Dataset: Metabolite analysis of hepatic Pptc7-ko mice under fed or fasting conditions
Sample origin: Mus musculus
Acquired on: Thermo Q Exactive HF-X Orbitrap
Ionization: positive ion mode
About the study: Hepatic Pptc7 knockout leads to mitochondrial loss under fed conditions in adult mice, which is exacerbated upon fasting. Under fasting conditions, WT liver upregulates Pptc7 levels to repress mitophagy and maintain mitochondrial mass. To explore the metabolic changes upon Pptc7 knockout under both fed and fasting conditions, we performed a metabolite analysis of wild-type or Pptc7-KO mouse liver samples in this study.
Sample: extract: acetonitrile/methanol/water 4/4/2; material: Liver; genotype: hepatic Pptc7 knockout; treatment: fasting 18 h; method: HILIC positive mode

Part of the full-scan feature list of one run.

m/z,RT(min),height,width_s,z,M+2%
299.269,6.97,6.7e5,10,-,-
502.292,6.97,5.0e5,13,-,-
240.232,6.97,4.4e5,4,-,-
819.067,6.97,3.6e5,4,-,-
925.515,6.97,2.8e5,6,-,-
909.543,6.98,2.4e6,8,1,-
240.101,6.98,8.2e5,10,-,-
885.548,6.98,7.2e5,7,1,-
284.972,6.98,5.1e5,18,-,-
391.331,6.98,4.3e5,8,-,-
793.052,6.98,3.8e5,7,-,-
931.525,6.98,3.5e5,7,-,-
245.267,6.98,3.5e5,23,-,-
537.167,6.98,3.2e5,4,-,-
831.067,6.98,3.1e5,5,-,-
169.133,6.98,3.0e5,13,-,-
907.526,6.98,2.9e5,5,-,-
887.562,6.99,3.0e6,6,1,-
625.518,6.99,1.4e6,7,1,-
852.548,6.99,9.3e5,10,-,-
130.086,6.99,6.7e5,10,-,-
870.540,6.99,6.1e5,7,-,-
860.543,6.99,5.0e5,30,-,-
651.532,6.99,4.0e5,6,-,-
346.237,6.99,3.7e5,4,-,-
860.616,7.00,1.6e6,6,1,-
905.592,7.00,1.5e6,6,-,-
838.627,7.00,1.3e6,7,-,-
846.533,7.00,1.0e6,10,1,-
872.556,7.00,9.7e5,10,-,-
231.170,7.00,5.9e5,31,-,-
563.264,7.00,4.9e5,5,-,-
818.567,7.01,1.4e6,9,1,-
174.149,7.01,6.7e5,14,-,-
262.191,7.01,4.5e5,11,-,-
842.562,7.01,3.4e5,9,-,-
766.572,7.02,1.9e6,8,1,-
824.615,7.02,1.5e6,7,1,-
792.588,7.02,1.4e6,10,-,-
826.533,7.02,7.8e5,8,-,-
853.554,7.02,4.7e5,7,-,-
490.399,7.02,3.6e5,7,-,-
341.304,7.02,3.2e5,4,-,-
844.525,7.03,3.2e6,9,1,-
794.604,7.03,2.8e6,9,1,-
904.588,7.03,2.4e6,7,-,-
802.535,7.03,2.0e6,11,1,-
818.603,7.03,1.2e6,8,1,-
790.572,7.03,1.2e6,7,1,-
848.552,7.03,8.4e5,7,-,-
812.205,7.03,6.2e5,8,-,-
817.552,7.03,6.0e5,5,-,-
800.985,7.03,5.8e5,6,-,-
906.599,7.03,5.8e5,4,-,-
873.559,7.03,5.3e5,5,-,-
816.590,7.03,5.1e5,7,-,-
783.993,7.03,4.7e5,7,-,-
792.552,7.04,2.7e6,10,1,-
820.521,7.04,2.2e6,12,1,-
848.613,7.04,1.0e6,7,1,-
795.569,7.04,8.4e5,17,-,-
773.549,7.04,5.8e5,4,-,-
889.572,7.04,4.8e5,7,-,-
808.064,7.04,4.7e5,4,-,-
793.592,7.05,9.5e5,7,-,-
797.587,7.06,3.1e6,8,-,-
769.592,7.06,9.7e5,11,-,-
787.956,7.06,5.7e5,8,-,-
140.010,7.06,4.0e5,14,-,-
599.503,7.07,1.0e6,7,-,-
862.628,7.07,6.8e5,7,-,-
827.534,7.08,5.5e5,8,-,-
794.063,7.08,3.9e5,5,-,-
814.621,7.12,1.5e6,9,-,-
753.479,7.12,8.7e5,10,-,-
763.708,7.12,7.2e5,8,-,-
603.532,7.12,4.6e5,3,-,-
768.588,7.13,2.4e6,9,-,-
798.597,7.13,1.3e6,9,1,-
774.562,7.13,8.8e5,16,1,-
125.000,7.13,5.6e5,10,-,-
601.518,7.13,3.8e5,2,-,-
800.616,7.14,2.0e6,8,1,-
824.553,7.14,1.1e6,13,-,-
822.537,7.14,1.0e6,10,-,-
363.300,7.14,6.5e5,13,-,-
742.537,7.14,6.2e5,5,-,-
745.590,7.14,4.9e5,7,-,-
767.538,7.14,3.8e5,9,-,-
166.026,7.14,3.6e5,8,-,-
759.925,7.15,1.4e6,7,1,-
862.551,7.15,9.4e5,13,-,-
757.196,7.15,7.8e5,9,-,-
747.607,7.15,7.7e5,8,-,-
728.522,7.15,6.7e5,12,-,-
729.524,7.15,6.6e5,5,-,-
800.575,7.15,4.9e5,5,-,-
88.076,7.16,2.1e6,2,-,-
185.076,7.16,4.3e5,4,-,-
128.143,7.17,3.8e5,4,-,-
746.605,7.18,1.5e6,4,-,-
575.503,7.18,7.5e5,5,-,-
863.556,7.18,5.5e5,10,-,-
718.574,7.18,5.1e5,6,-,-
158.117,7.19,1.8e6,6,1,-
88.112,7.19,8.2e5,12,-,-
770.061,7.19,7.2e5,5,-,-
704.520,7.19,7.2e5,4,-,-
138.043,7.19,7.2e5,5,-,-
837.545,7.19,3.3e5,4,-,-
720.552,7.20,1.4e6,4,1,-
158.154,7.20,1.1e6,11,-,-
781.051,7.20,1.0e6,7,-,-
258.279,7.20,5.3e5,11,-,-
313.284,7.20,4.2e5,7,-,-
718.538,7.20,3.9e5,4,-,-
157.133,7.20,2.9e5,9,-,-
752.522,7.21,1.3e6,11,1,-
720.589,7.21,1.2e6,4,-,-
332.096,7.21,9.4e5,4,-,-
627.532,7.21,6.5e5,8,1,-
307.043,7.22,1.4e6,4,-,-
288.253,7.22,7.8e5,11,-,-
356.156,7.22,6.8e5,3,-,-
74.061,7.22,5.9e5,9,-,-
441.332,7.22,3.6e5,5,-,-
102.092,7.23,3.3e6,7,1,-
680.478,7.23,9.9e5,10,-,-
782.058,7.23,7.3e5,11,-,-
212.095,7.23,7.0e5,12,-,-
137.107,7.23,6.9e5,8,-,-
148.042,7.23,6.5e5,9,-,-
793.052,7.23,6.5e5,6,-,-
132.102,7.23,5.4e5,7,-,-
112.087,7.23,5.0e5,5,-,-
180.149,7.23,4.3e5,8,-,-
151.123,7.23,4.2e5,8,-,-
111.519,7.23,3.8e5,9,-,-
110.097,7.23,3.8e5,9,-,-
823.539,7.23,3.5e5,6,-,-
230.186,7.23,3.5e5,5,-,-
97.076,7.23,3.2e5,9,-,-
162.149,7.23,3.2e5,10,-,-
882.503,7.23,3.0e5,6,-,-
120.081,7.24,3.6e6,4,1,-
865.526,7.24,2.1e6,7,1,-
124.087,7.24,2.0e6,8,1,-
150.112,7.24,1.9e6,7,-,-
130.086,7.24,1.3e6,9,-,-
274.273,7.24,1.2e6,9,1,-
794.060,7.24,7.1e5,7,-,-
795.066,7.24,6.7e5,5,1,-
686.438,7.24,5.2e5,7,-,-
194.138,7.24,4.9e5,6,-,-
262.191,7.24,4.8e5,9,-,-
893.556,7.24,4.8e5,7,1,-
914.532,7.24,4.8e5,8,1,-
825.558,7.24,4.6e5,7,-,-
244.263,7.24,4.5e5,10,-,-
891.542,7.24,4.5e5,8,1,-
478.292,7.24,4.2e5,11,-,-
197.165,7.24,4.1e5,6,-,-
114.091,7.24,3.3e5,9,-,-
155.118,7.24,3.3e5,9,-,-
472.341,7.24,3.0e5,7,-,-
764.524,7.24,3.0e5,7,-,-
503.282,7.24,2.8e5,5,-,-
99.081,7.24,2.6e5,8,-,-
74.097,7.25,1.5e6,7,-,-
165.138,7.25,1.2e6,6,-,-
143.118,7.25,6.9e5,13,-,-
415.210,7.25,6.7e5,8,-,-
131.081,7.25,5.6e5,12,-,-
288.289,7.25,5.4e5,11,-,-
148.112,7.25,5.2e5,5,-,-
81.045,7.25,4.2e5,18,-,-
526.291,7.25,3.9e5,8,-,-
176.128,7.25,3.8e5,5,-,-
759.919,7.25,3.6e5,5,-,-
139.123,7.25,3.2e5,6,-,-
134.117,7.25,2.9e5,7,-,-
106.046,7.25,2.8e5,8,-,-
512.414,7.25,2.7e5,7,-,-
231.251,7.25,2.6e5,7,-,-
889.526,7.26,7.7e5,7,1,-
144.982,7.26,5.3e5,13,-,-
253.238,7.26,4.7e5,8,-,-
240.101,7.26,4.2e5,9,-,-
726.462,7.26,2.7e5,5,-,-
805.049,7.27,5.9e5,7,-,-
480.308,7.27,5.6e5,10,-,-
701.409,7.27,4.7e5,6,-,-
881.499,7.27,4.6e5,7,-,-
196.180,7.27,4.2e5,7,-,-
366.336,7.27,3.8e5,9,-,-
454.388,7.28,3.5e6,7,1,-
664.456,7.28,3.2e6,9,1,-
120.081,7.28,3.1e6,5,1,-
446.325,7.28,2.1e6,6,-,-
107.967,7.28,1.2e6,7,-,-
111.092,7.28,1.2e6,10,-,-
685.435,7.28,1.0e6,7,-,-
482.323,7.28,8.0e5,9,-,-
913.527,7.28,7.9e5,8,-,-
115.087,7.28,7.9e5,8,-,-
102.034,7.28,7.7e5,7,-,-
305.303,7.28,5.1e5,9,-,-
101.071,7.28,4.3e5,9,-,-
100.112,7.28,4.3e5,9,-,-
398.241,7.28,4.2e5,8,-,-
302.305,7.28,3.4e5,8,-,-
342.336,7.28,3.3e5,10,-,-
526.430,7.28,3.1e5,9,-,-
534.302,7.28,2.7e5,7,-,-
129.102,7.29,3.3e6,6,1,-
116.107,7.29,2.9e6,13,-,-
104.107,7.29,1.9e6,9,-,-
376.259,7.29,1.6e6,10,1,-
156.113,7.29,1.3e6,6,-,-
454.292,7.29,1.2e6,10,1,-
148.993,7.29,1.0e6,6,-,-
177.138,7.29,8.6e5,9,-,-
450.358,7.29,8.5e5,5,1,-
318.300,7.29,5.4e5,7,-,-
212.118,7.29,4.8e5,9,-,-
194.165,7.29,4.4e5,9,-,-
681.483,7.29,3.8e5,9,-,-
123.941,7.29,3.6e5,6,-,-
440.372,7.29,3.6e5,6,-,-
172.094,7.29,3.4e5,6,-,-
437.193,7.29,3.3e5,5,-,-
146.019,7.30,2.6e6,10,-,-
452.373,7.30,2.4e6,5,1,-
721.506,7.30,1.7e6,7,1,-
502.277,7.30,7.3e5,7,-,-
144.138,7.30,5.7e5,6,-,-
112.087,7.30,5.6e5,2,-,-
463.327,7.30,5.3e5,5,-,-
236.175,7.30,5.2e5,9,-,-
125.107,7.30,5.2e5,9,-,-
878.569,7.30,4.5e5,3,-,-
115.123,7.30,4.1e5,9,-,-
184.003,7.30,3.9e5,5,-,-
170.128,7.30,3.8e5,6,-,-
473.264,7.30,3.6e5,4,-,-
453.167,7.30,3.0e5,8,-,-
186.995,7.31,1.6e6,8,-,-
876.550,7.31,9.0e5,2,-,-
393.285,7.31,7.9e5,10,-,-
447.329,7.31,6.0e5,6,-,-
412.341,7.31,5.3e5,6,-,-
398.761,7.31,3.7e5,5,2,-
880.582,7.31,3.3e5,4,-,-
267.008,7.31,3.1e5,4,-,-
170.970,7.31,2.7e5,4,-,-
268.998,7.32,9.0e5,7,-,-
262.981,7.32,4.4e5,3,-,-
202.969,7.32,4.4e5,9,-,-
284.972,7.32,4.1e5,10,-,-
87.100,7.32,3.9e5,11,-,-
423.329,7.32,3.9e5,5,-,-
281.951,7.32,3.2e5,6,-,-
812.545,7.33,4.5e5,2,-,-
939.542,7.33,3.4e5,3,-,-
240.975,7.33,3.0e5,6,-,-
872.555,7.34,1.8e6,3,1,-
852.548,7.34,1.8e6,4,1,-
818.604,7.34,1.8e6,3,1,-
860.614,7.34,1.7e6,3,1,-
790.573,7.34,1.6e6,3,1,-
870.540,7.34,1.4e6,3,1,-
848.612,7.34,1.3e6,3,1,-
139.018,7.34,4.3e5,6,-,-
766.572,7.34,2.5e6,3,1,-
848.553,7.34,1.5e6,3,1,27
842.562,7.34,1.0e6,3,1,-
832.071,7.34,5.6e5,2,-,-
831.066,7.34,5.2e5,3,-,-
841.558,7.34,4.0e5,2,-,-
843.066,7.34,3.8e5,2,-,-
914.580,7.34,2.9e5,2,-,-
818.565,7.35,2.1e6,3,1,-
824.615,7.35,1.9e6,3,1,-
826.533,7.35,1.4e6,3,-,-
818.054,7.35,8.3e5,3,-,-
904.535,7.35,5.7e5,6,-,-
792.588,7.36,1.6e6,4,1,-
422.761,7.36,1.1e6,2,2,-
864.619,7.36,7.9e5,3,-,-
923.509,7.36,6.5e5,3,-,-
800.980,7.36,6.4e5,5,-,-
910.550,7.36,5.7e5,5,1,-
808.067,7.37,9.0e5,5,-,-
823.532,7.37,5.4e5,3,-,-
792.552,7.38,3.1e6,3,-,-
802.535,7.38,3.0e6,3,1,-
768.588,7.38,3.0e6,3,1,14
793.555,7.38,2.6e6,3,1,-
817.552,7.38,8.9e5,3,-,-
806.058,7.38,8.6e5,3,-,-
816.548,7.38,7.0e5,3,-,-
888.560,7.38,6.9e5,4,-,-
783.997,7.38,5.6e5,2,-,-
840.618,7.38,5.6e5,3,-,-
801.543,7.38,5.4e5,5,-,-
886.550,7.39,6.7e5,3,1,-
814.545,7.39,5.7e5,3,-,-
800.616,7.40,3.2e6,4,1,-
335.268,7.40,1.7e6,8,-,-
822.536,7.40,1.7e6,4,-,-
776.519,7.40,7.4e5,2,-,-
824.552,7.41,1.6e6,4,-,-
794.505,7.41,1.0e6,3,-,-
795.066,7.41,5.9e5,4,-,-
784.072,7.41,4.2e5,4,-,-
759.926,7.42,1.6e6,3,-,-
789.543,7.42,6.0e5,4,-,-
742.536,7.42,5.4e5,4,-,-
800.576,7.42,4.0e5,5,-,-
794.060,7.42,3.6e5,5,-,-
125.000,7.42,3.3e5,4,-,-
787.027,7.43,7.5e5,4,-,-
788.028,7.43,6.1e5,2,-,-
743.539,7.43,5.1e5,4,-,-
771.061,7.43,4.5e5,3,-,-
769.555,7.44,1.9e6,5,2,-
777.540,7.44,1.7e6,3,2,-
746.604,7.44,1.7e6,2,-,-
816.620,7.44,1.6e6,4,1,-
840.561,7.44,1.1e6,4,1,-
779.049,7.44,8.5e5,5,-,-
874.505,7.44,6.6e5,3,-,-
729.523,7.44,5.8e5,5,-,-
140.010,7.44,3.8e5,4,-,-
862.552,7.45,2.2e6,5,1,25
398.761,7.45,2.1e6,4,2,-
856.538,7.45,1.5e6,4,-,-
774.561,7.45,1.4e6,4,1,-
781.052,7.45,1.4e6,5,1,-
875.505,7.45,1.1e6,4,1,-
766.534,7.45,1.0e6,5,1,-
752.520,7.46,2.3e6,3,1,-
200.996,7.47,3.6e6,13,-,-
206.077,7.47,2.3e6,36,-,-
140.002,7.47,2.1e6,35,-,-
241.025,7.47,1.4e6,12,-,-
720.552,7.47,1.1e6,3,1,-
720.589,7.47,7.3e5,3,1,-
158.972,7.47,6.3e5,10,-,-
223.058,7.47,6.1e5,39,-,-
704.521,7.47,5.6e5,3,1,-
140.985,7.47,4.8e5,15,-,-
206.027,7.47,4.4e5,12,-,-
769.051,7.47,3.9e5,4,-,-
357.987,7.47,3.8e5,8,-,-
124.024,7.47,3.8e5,22,-,-
139.988,7.47,3.7e5,13,-,-
706.537,7.48,3.4e6,3,1,-
865.526,7.48,1.3e6,4,1,26
728.521,7.48,1.0e6,6,-,-
838.550,7.48,1.0e6,9,1,-
414.357,7.48,9.1e5,6,-,-
240.975,7.48,8.5e5,10,-,-
834.525,7.48,8.4e5,9,1,-
858.523,7.48,6.3e5,8,-,-
323.039,7.48,5.8e5,6,-,-
651.534,7.48,5.0e5,7,-,-
202.994,7.48,4.9e5,14,-,-
420.970,7.48,4.9e5,9,-,-
627.533,7.48,4.6e5,8,-,-
412.341,7.48,4.5e5,4,-,-
822.531,7.48,4.4e5,6,1,-
447.327,7.48,2.8e5,3,-,-
422.324,7.49,2.5e6,5,1,-
396.310,7.49,2.4e6,6,1,-
344.984,7.49,1.9e6,9,1,-
281.951,7.49,1.6e6,9,-,-
304.007,7.49,9.6e5,10,-,-
394.293,7.49,9.2e5,9,1,-
280.954,7.49,8.1e5,9,-,-
810.526,7.49,6.8e5,9,1,-
329.006,7.49,6.2e5,8,-,-
382.294,7.49,5.9e5,6,1,-
386.326,7.49,5.9e5,8,-,-
701.409,7.49,5.6e5,11,1,-
184.003,7.49,4.8e5,22,-,-
379.993,7.49,4.1e5,9,-,-
792.551,7.49,4.0e5,5,-,-
100.112,7.49,3.7e5,5,-,-
821.527,7.49,3.7e5,5,-,-
338.967,7.49,3.5e5,8,-,-
854.565,7.49,3.5e5,10,-,-
886.553,7.49,3.4e5,11,-,-
881.502,7.49,3.2e5,6,1,-
362.956,7.49,3.1e5,7,-,-
398.964,7.49,3.1e5,6,-,-
225.029,7.50,7.3e5,23,-,-
240.027,7.50,6.9e5,14,-,-
420.308,7.50,5.6e5,5,1,-
426.987,7.50,5.6e5,9,-,-
